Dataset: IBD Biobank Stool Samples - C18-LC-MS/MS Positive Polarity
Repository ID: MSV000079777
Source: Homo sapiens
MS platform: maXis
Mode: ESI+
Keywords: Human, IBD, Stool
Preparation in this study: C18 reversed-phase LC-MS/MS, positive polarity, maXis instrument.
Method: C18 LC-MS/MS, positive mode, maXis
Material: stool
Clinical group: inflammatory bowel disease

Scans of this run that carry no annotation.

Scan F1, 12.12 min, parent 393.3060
149.027:999 150.031:209 184.993:137 393.308:124 167.039:49 189.170:48 116.975:45 199.031:45 170.999:45 174.994:44 125.102:42 155.853:42 299.214:42 103.068:41 121.031:41 182.072:41 314.185:41 331.185:40

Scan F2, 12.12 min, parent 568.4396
145.105:999 171.122:688 157.103:621 209.138:529 143.089:487 199.151:448 169.105:429 119.088:394 197.138:378 173.136:364 175.152:355 159.120:354 133.104:343 338.269:335 183.119:327 431.334:315 211.153:301 161.137:299

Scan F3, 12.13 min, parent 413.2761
413.278:999 301.146:375 189.018:358 171.010:203 302.154:166 131.097:146 123.124:135 251.144:125 199.151:123 187.152:118 410.479:114 178.105:108 192.101:106 219.180:105 123.086:103 411.314:98 211.153:97 205.205:95

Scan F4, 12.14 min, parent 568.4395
145.104:999 119.088:634 209.137:558 171.121:554 159.121:547 211.153:508 197.138:458 185.137:420 157.105:402 146.112:390 568.441:375 133.105:374 183.121:371 338.266:365 131.088:352 143.089:345 147.121:340 223.153:322

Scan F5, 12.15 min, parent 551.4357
142.943:999 145.105:365 119.087:264 121.103:257 157.104:191 259.215:164 144.941:157 211.151:152 197.139:149 173.138:145 160.120:144 170.110:142 297.207:140 187.150:139 195.118:136 175.120:135 212.153:130 161.135:127

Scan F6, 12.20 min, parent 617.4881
540.020:999 617.487:823 477.999:555 558.030:423 476.006:328 337.243:314 393.979:299 615.486:286 331.959:237 339.261:212 289.954:194 455.995:190 413.990:185 415.979:180 309.967:179 269.941:165 265.956:164 287.951:159

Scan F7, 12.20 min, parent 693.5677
552.547:999 413.272:449 553.547:422 301.145:405 414.278:217 393.293:208 326.306:151 327.313:139 554.556:134 255.214:124 301.212:124 164.921:122 249.163:116 142.941:100 336.223:99 555.549:95 121.106:94 474.355:94

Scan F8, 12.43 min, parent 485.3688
485.368:999 184.900:88 158.967:77 133.980:61 186.144:58 209.247:57 300.307:57 211.060:56 167.147:55 173.014:55 320.319:53 400.259:53 441.049:53 482.306:52 162.914:51 341.248:51 311.301:50 360.018:50

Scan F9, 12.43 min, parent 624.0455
622.042:999 540.017:128 477.998:52 455.996:35 558.029:34 476.004:29 624.047:26 393.978:26 415.981:21

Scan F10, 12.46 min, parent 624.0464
622.044:999 540.017:116 477.999:46 558.030:43 455.997:27 393.979:27 476.002:26 415.983:21

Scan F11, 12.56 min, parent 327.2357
327.235:999 325.220:91 115.965:85 230.873:72 165.118:66 99.045:59 173.155:59 233.907:56 256.266:56 254.265:53 147.085:51 236.907:51 102.093:50 158.189:50 109.103:47 169.070:47 193.779:47 240.210:47

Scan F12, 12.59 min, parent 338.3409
338.340:999 284.293:118 149.138:105 131.053:96 131.001:88 208.115:85 212.204:81 150.138:80 168.865:79 246.226:79 227.141:77 121.097:76 125.032:76 197.062:76 135.115:73 135.970:73 268.191:73 173.952:72

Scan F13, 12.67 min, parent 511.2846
142.940:999 508.338:250 343.217:178 339.231:160 295.243:155 497.135:145 160.951:141 276.981:139 508.544:134 143.929:132 255.111:130 334.808:128 169.054:126 466.200:124 471.123:124 281.205:122 315.194:122 228.105:120

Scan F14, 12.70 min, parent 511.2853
142.940:999 424.806:115 215.802:101 363.796:96 426.806:96 509.659:96 291.811:93 172.860:92 382.325:89 443.241:86 287.191:82 455.248:81 498.564:81 296.882:78 327.230:78 379.253:78 396.422:78 144.946:76

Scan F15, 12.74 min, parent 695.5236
695.528:999 693.508:188 190.904:157 327.225:144 554.546:140 142.942:127 692.488:119 264.848:110 693.436:110 163.041:108 348.769:108 149.135:107 209.144:107 647.389:107 243.915:105 262.253:102 327.254:102 435.284:102

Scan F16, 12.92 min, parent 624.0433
622.040:999 540.015:109 477.996:54 558.026:40 393.977:32 476.002:31 455.995:30 415.979:27 624.044:23 413.983:23

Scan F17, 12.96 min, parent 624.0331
622.030:999 540.006:146 477.989:62 558.018:51 475.993:40 415.971:34 455.986:31 393.971:30 413.974:30 624.035:27 541.009:24 331.952:22

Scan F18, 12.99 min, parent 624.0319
622.029:999 540.006:127 477.989:62 558.015:44 393.971:38 475.992:36 455.987:31 331.953:27 624.035:27 415.972:21

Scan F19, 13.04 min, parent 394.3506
394.350:999 134.097:130 322.254:57 323.263:43 135.101:15 324.267:10 133.091:7 282.226:7 106.066:6 349.236:6 281.212:5

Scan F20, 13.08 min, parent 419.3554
153.056:999 419.354:164 154.061:120 417.400:87 341.209:75 417.369:67 139.098:65 212.971:57 111.045:54 141.061:54 192.975:53 277.214:50 99.050:50 268.071:49 337.189:49 339.185:48 152.084:47 125.056:46

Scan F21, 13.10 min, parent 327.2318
327.230:999 325.217:191 115.966:140 215.892:118 233.901:111 240.877:111 235.899:90 148.088:86 244.882:84 158.965:82 238.881:77 217.896:72 256.269:64 184.178:62 192.875:62 183.087:60 234.865:60 263.888:59

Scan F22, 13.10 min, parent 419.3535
153.056:999 154.061:179 141.056:178 419.354:178 172.117:126 417.371:100 125.057:97 336.233:86 189.014:85 321.149:84 280.690:83 366.252:82 268.986:78 156.139:71 168.036:67 270.288:67 145.101:66 193.127:64

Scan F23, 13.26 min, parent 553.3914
313.181:999 314.187:457 553.386:437 142.940:169 315.176:158 263.194:94 550.637:66 271.137:63 170.962:62 316.197:57 345.073:54 317.184:53 177.108:52 319.184:52 551.631:51 162.906:51 288.688:51 314.013:51

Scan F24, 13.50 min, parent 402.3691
402.367:999 369.350:205 121.096:186 135.115:170 161.129:170 189.158:150 175.148:131 217.199:127 147.117:124 215.171:121 203.174:117 262.207:114 133.093:109 149.133:101 370.351:101 107.085:100 109.100:99 123.116:96

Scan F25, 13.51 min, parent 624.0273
622.024:999 540.001:138 558.010:56 477.985:50 393.967:45 475.986:43 415.964:41 455.982:39 541.004:37 624.029:30 289.941:28 413.971:26 274.927:22

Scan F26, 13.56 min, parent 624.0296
622.025:999 540.003:161 558.010:64 477.985:55 331.950:41 475.990:39 393.968:37 415.970:34 455.985:32 624.029:32 541.006:23 413.975:22 395.960:21

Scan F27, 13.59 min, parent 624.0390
622.035:999 540.010:114 477.993:54 558.020:51 455.993:35 476.000:32 393.973:31 331.956:27 415.978:25 624.036:24

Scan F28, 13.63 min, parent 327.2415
327.240:999 235.901:234 325.226:207 238.894:170 115.968:166 230.876:129 263.904:116 215.896:115 186.235:94 243.896:92 245.884:89 261.911:84 233.908:83 228.904:81 147.121:76 220.879:75 234.906:73 210.889:72

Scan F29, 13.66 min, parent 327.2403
327.240:999 215.894:192 220.877:158 325.224:149 115.967:130 238.889:113 230.885:106 279.912:99 186.227:95 192.879:91 263.902:91 210.889:87 245.893:85 202.878:72 142.123:66 117.964:65 174.867:64 212.888:63

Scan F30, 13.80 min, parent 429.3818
165.094:999 163.117:463 166.098:241 429.385:164 233.158:158 205.126:153 206.136:153 203.147:135 187.114:129 191.111:129 191.814:129 205.162:123 335.142:123 255.071:120 174.006:117 95.088:115 177.099:112 273.235:112

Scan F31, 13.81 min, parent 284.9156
192.877:999 115.966:655 210.890:651 233.904:529 202.871:438 283.213:401 117.961:334 215.892:334 194.873:309 230.870:271 193.880:270 228.898:264 235.907:261 261.896:197 220.874:192 174.868:181 238.883:163 212.886:161

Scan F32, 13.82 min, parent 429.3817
165.094:999 163.115:215 177.094:186 219.144:169 164.086:167 149.098:166 175.115:152 166.097:143 205.127:125 317.251:119 429.376:110 191.112:86 193.127:86 233.156:80 247.170:74 427.303:74 107.093:73 359.303:67

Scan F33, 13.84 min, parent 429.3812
165.094:999 163.114:276 177.096:240 191.109:239 205.126:238 149.099:204 164.086:158 427.305:116 219.142:110 135.083:109 289.222:97 173.101:93 137.096:87 177.128:73 247.172:68 175.116:66 205.171:64 130.124:63

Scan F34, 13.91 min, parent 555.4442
555.443:999 142.941:238 280.166:129 384.181:129 184.897:122 449.427:122 359.145:120 553.302:120 264.271:116 351.163:116 184.114:114 296.193:110 387.093:110 259.129:108 307.227:102 398.220:102 426.791:102 486.365:100

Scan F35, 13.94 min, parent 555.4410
555.444:999 552.369:166 149.104:130 257.066:124 264.290:122 332.197:102 549.529:100 254.079:92 406.239:90 481.913:88 287.152:87 453.238:87 314.177:81 553.268:79 282.105:77 158.966:75 310.342:75 471.195:75

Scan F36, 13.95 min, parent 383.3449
187.125:999 383.345:982 368.316:149 188.127:143 213.137:101 199.122:75 215.152:68 217.796:56 200.069:53 368.043:51 118.978:50 173.116:50 276.209:50 372.169:50 271.211:49 223.081:48 194.053:47 336.328:46

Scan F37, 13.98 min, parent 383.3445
383.344:999 187.124:839 188.127:172 368.319:156 200.133:140 199.124:96 213.139:64 186.066:62 201.139:61 215.169:57 186.220:56 321.216:55 217.089:50 245.081:50 114.092:49 159.000:49 283.130:49 172.124:48

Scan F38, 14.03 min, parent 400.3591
400.360:999 172.131:95 165.093:93 279.961:89 128.964:85 149.135:85 299.948:85 176.142:84 362.389:84 97.064:83 225.051:82 236.066:82 281.740:80 285.274:79 155.035:77 156.981:77 169.076:77 332.123:75

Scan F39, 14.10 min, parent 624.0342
622.034:999 540.009:125 393.973:69 558.018:68 475.997:51 415.974:47 477.995:47 413.982:43 455.987:33 624.032:31 373.968:26 321.242:21 125.990:20

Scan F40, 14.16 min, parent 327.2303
327.230:999 230.862:153 202.873:145 325.216:139 256.892:125 118.967:118 192.873:107 210.887:105 215.888:101 240.875:98 212.883:95 126.828:86 126.969:85 261.898:84 235.897:82 263.888:82 158.970:81 184.201:81

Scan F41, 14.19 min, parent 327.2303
327.230:999 325.215:234 230.860:209 228.893:182 215.889:173 186.219:172 233.900:157 203.037:135 217.883:125 195.876:112 166.808:107 184.984:107 213.091:107 256.262:107 259.047:105 218.884:103 97.099:102 144.998:102

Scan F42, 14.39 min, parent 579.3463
579.348:999 117.960:125 157.102:117 249.041:112 535.333:108 562.289:106 275.124:104 337.196:102 429.169:102 441.299:95 314.198:93 577.545:91 411.169:87 562.821:87 242.853:85 535.122:85 534.377:83 361.105:81

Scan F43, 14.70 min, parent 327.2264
327.226:999 243.886:287 233.899:263 215.886:229 235.890:200 232.855:183 210.879:169 230.865:146 217.880:140 222.861:140 261.890:129 228.896:128 238.881:113 245.879:113 133.973:100 160.027:97 216.903:97 195.867:93

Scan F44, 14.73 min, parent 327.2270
327.227:999 220.868:489 243.880:418 215.891:297 233.896:279 115.962:260 325.214:239 222.860:237 192.872:210 261.891:205 264.885:167 217.886:159 230.869:158 235.896:158 238.874:155 117.958:152 126.966:135 271.202:121

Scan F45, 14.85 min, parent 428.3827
428.383:999 345.225:95 117.959:92 237.115:91 217.030:89 172.967:86 397.334:86 52.034:84 177.985:84 315.105:84 413.252:84 183.000:82 260.043:81 358.245:81 304.318:79 169.010:78 293.200:78 325.217:75

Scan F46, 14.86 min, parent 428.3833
428.385:999 181.052:88 156.986:87 339.182:87 131.159:84 178.094:83 144.033:76 158.960:76 172.071:76 181.026:76 192.001:76 368.291:75 315.178:73 132.101:72 245.220:72 244.051:71 383.179:71 257.086:70

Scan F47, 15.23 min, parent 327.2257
327.223:999 243.880:214 215.887:210 210.883:137 235.896:130 234.892:128 194.871:124 238.874:123 192.867:122 325.212:119 220.870:116 212.879:108 217.887:107 233.899:101 117.958:96 115.963:95 261.891:94 216.890:88

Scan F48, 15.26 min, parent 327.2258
327.225:999 243.883:207 235.894:165 325.210:153 233.897:150 215.886:144 210.877:141 251.908:140 116.969:116 212.875:116 231.863:108 237.892:106 192.875:103 202.867:103 220.868:89 238.876:89 234.896:87 228.894:85

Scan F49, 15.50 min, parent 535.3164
535.318:999 318.786:202 533.305:136 363.784:132 309.831:114 331.071:111 217.803:102 382.805:99 249.971:97 501.916:97 355.818:95 271.716:94 408.781:88 170.051:87 353.235:87 381.800:87 199.024:85 302.161:85

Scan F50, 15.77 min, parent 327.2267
327.227:999 325.209:295 243.880:259 220.867:217 210.882:203 261.895:200 115.963:147 245.880:120 192.869:116 233.898:111 235.893:111 215.888:107 230.863:104 158.959:93 159.083:91 111.073:88 209.138:86 238.875:86

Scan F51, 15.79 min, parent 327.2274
327.227:999 233.899:286 215.887:224 230.860:191 217.886:187 220.863:173 243.882:173 261.894:162 158.957:141 194.875:135 115.964:130 264.896:130 325.207:117 117.959:110 214.883:109 197.097:107 240.874:100 238.878:98

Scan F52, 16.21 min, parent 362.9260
158.963:999 90.978:236 226.954:180 121.103:131 116.060:120 118.077:113 161.026:105 233.060:100 140.106:98 361.298:97 158.991:93 184.884:93 325.221:93 131.062:90 361.381:90 285.215:89 162.910:87 274.225:87

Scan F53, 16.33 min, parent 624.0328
622.029:999 540.006:141 477.987:53 558.016:50 393.969:45 624.033:33 413.980:31 455.988:31 475.994:30 331.956:25 415.973:21

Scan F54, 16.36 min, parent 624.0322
622.029:999 540.007:118 477.989:50 558.014:44 475.993:35 393.970:31 455.984:26 415.973:25 624.031:25 413.977:24 331.953:23

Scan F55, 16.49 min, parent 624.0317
622.029:999 540.005:119 477.988:53 558.016:40 475.992:34 393.970:34 455.987:28 624.033:24 413.976:22

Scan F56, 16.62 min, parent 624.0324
622.029:999 540.005:126 477.988:49 558.013:48 393.968:38 475.992:33 455.987:28 624.033:27 413.977:21

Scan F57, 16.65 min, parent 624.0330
622.029:999 540.005:112 477.988:52 558.014:35 475.992:28 393.970:24 455.987:22

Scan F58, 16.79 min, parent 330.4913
190.872:999 208.883:621 172.860:522 200.868:474 226.894:466 246.859:337 264.871:326 218.865:252 162.876:248 202.870:241 236.873:211 282.883:190 180.887:179 156.867:170 188.870:159 127.866:146 174.897:136 219.873:136

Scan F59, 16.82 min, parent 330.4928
208.882:999 190.872:694 172.863:598 226.894:580 246.863:421 282.886:283 202.873:240 264.874:214 200.865:212 191.878:204 254.886:200 237.873:177 162.877:171 219.868:166 174.900:161 180.886:159 201.862:157 262.898:147
